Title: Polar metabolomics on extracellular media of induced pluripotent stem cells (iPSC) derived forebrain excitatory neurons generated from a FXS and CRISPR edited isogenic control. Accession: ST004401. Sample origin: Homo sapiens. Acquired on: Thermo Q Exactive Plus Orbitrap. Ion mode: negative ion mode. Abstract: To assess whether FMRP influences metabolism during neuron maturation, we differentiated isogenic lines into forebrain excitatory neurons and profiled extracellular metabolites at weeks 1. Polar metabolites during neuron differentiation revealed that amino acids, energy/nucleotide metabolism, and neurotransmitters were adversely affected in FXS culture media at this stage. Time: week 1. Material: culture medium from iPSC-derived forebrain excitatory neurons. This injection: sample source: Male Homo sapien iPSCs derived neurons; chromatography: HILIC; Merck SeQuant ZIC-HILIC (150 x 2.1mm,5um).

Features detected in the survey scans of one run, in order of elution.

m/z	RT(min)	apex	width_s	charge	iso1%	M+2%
310.097	5.90	6.1e4	13	-	-	-
248.079	5.90	4.1e4	15	-	-	-
383.057	5.90	3.9e4	21	-	-	-
97.162	5.90	3.7e4	6	-	-	-
237.114	5.91	4.0e4	4	-	-	-
241.121	5.91	3.3e4	11	-	-	-
225.089	5.93	2.5e5	14	-	-	-
79.955	5.93	1.8e5	10	-	-	-
182.046	5.93	1.1e5	13	-	-	-
222.077	5.93	9.6e4	19	-	-	-
757.254	5.93	8.9e4	9	-	-	-
142.086	5.93	6.0e4	11	-	-	-
244.084	5.93	6.0e4	20	-	-	-
166.017	5.93	5.3e4	7	-	-	-
90.026	5.93	4.9e4	7	-	-	-
227.068	5.93	4.3e4	11	-	-	-
237.065	5.93	3.7e4	4	-	-	-
256.085	5.93	3.6e4	11	-	-	-
489.035	5.93	4.3e4	9	1	21	-
603.235	5.95	2.1e5	11	1	33	5
159.092	5.95	9.8e4	16	-	-	-
204.079	5.95	8.7e4	16	-	-	-
187.073	5.95	6.7e4	19	-	-	-
513.146	5.95	6.2e4	16	-	-	-
231.100	5.95	4.6e4	10	-	-	-
270.111	5.95	4.1e4	4	-	-	-
283.131	5.95	3.5e4	4	-	-	-
242.115	5.95	3.1e4	10	-	-	-
448.180	5.98	2.3e5	17	-	-	-
205.088	5.98	5.7e4	7	-	-	-
419.043	5.98	5.5e4	8	-	-	-
157.076	5.98	5.2e4	13	-	-	-
186.055	5.98	4.3e4	9	-	-	-
265.050	5.98	3.8e4	9	-	-	-
367.062	5.98	3.5e4	20	-	-	-
114.018	6.00	2.0e5	24	-	-	-
94.003	6.00	2.0e5	13	-	-	-
97.039	6.00	1.5e5	46	-	-	-
160.062	6.00	1.5e5	19	-	-	-
100.039	6.00	1.5e5	27	-	-	-
